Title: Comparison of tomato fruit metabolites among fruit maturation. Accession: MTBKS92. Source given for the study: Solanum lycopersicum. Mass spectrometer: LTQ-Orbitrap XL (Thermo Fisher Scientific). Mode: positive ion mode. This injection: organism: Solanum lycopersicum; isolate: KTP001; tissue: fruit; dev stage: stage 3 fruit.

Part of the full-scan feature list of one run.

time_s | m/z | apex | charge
5090 | 102.091 | 2.1e5 | -
5093 | 811.919 | 3.3e4 | -
5101 | 536.165 | 3.5e4 | 1
5107 | 199.268 | 3.7e4 | -
5123 | 235.176 | 7.5e4 | -
5125 | 235.175 | 4.8e4 | -
5127 | 235.185 | 9.6e4 | -
5147 | 199.267 | 4.2e4 | -
5149 | 235.186 | 6.7e4 | 1
5170 | 585.476 | 6.3e4 | -
5176 | 235.175 | 6.8e4 | -
5180 | 199.267 | 3.4e4 | -
5194 | 199.268 | 3.3e4 | -
5200 | 235.176 | 6.4e4 | -
5214 | 924.270 | 7.2e4 | 1
5216 | 327.168 | 3.2e4 | -
5219 | 235.185 | 1.2e5 | 1
5231 | 235.175 | 7.3e4 | -
5243 | 235.187 | 6.9e4 | -
5251 | 235.185 | 1.1e5 | 1
5251 | 378.044 | 4.4e4 | -
5251 | 199.271 | 3.3e4 | -
5271 | 381.035 | 1.1e5 | -
5271 | 235.175 | 8.8e4 | -
5271 | 199.274 | 4.0e4 | -
5274 | 615.487 | 8.2e4 | -
5276 | 610.184 | 2.5e5 | 1
5276 | 688.521 | 6.0e4 | -
5278 | 1119.726 | 7.2e4 | -
5278 | 811.919 | 4.0e4 | -
5282 | 382.029 | 7.7e4 | -
5282 | 199.273 | 3.6e4 | -
5290 | 468.389 | 8.4e4 | -
5290 | 732.547 | 3.5e4 | -
5292 | 810.415 | 2.6e5 | 2
5292 | 641.270 | 3.9e4 | -
5292 | 557.445 | 3.2e4 | -
5300 | 235.176 | 8.6e4 | -
5300 | 562.540 | 5.2e4 | 1
5302 | 703.540 | 6.1e4 | -
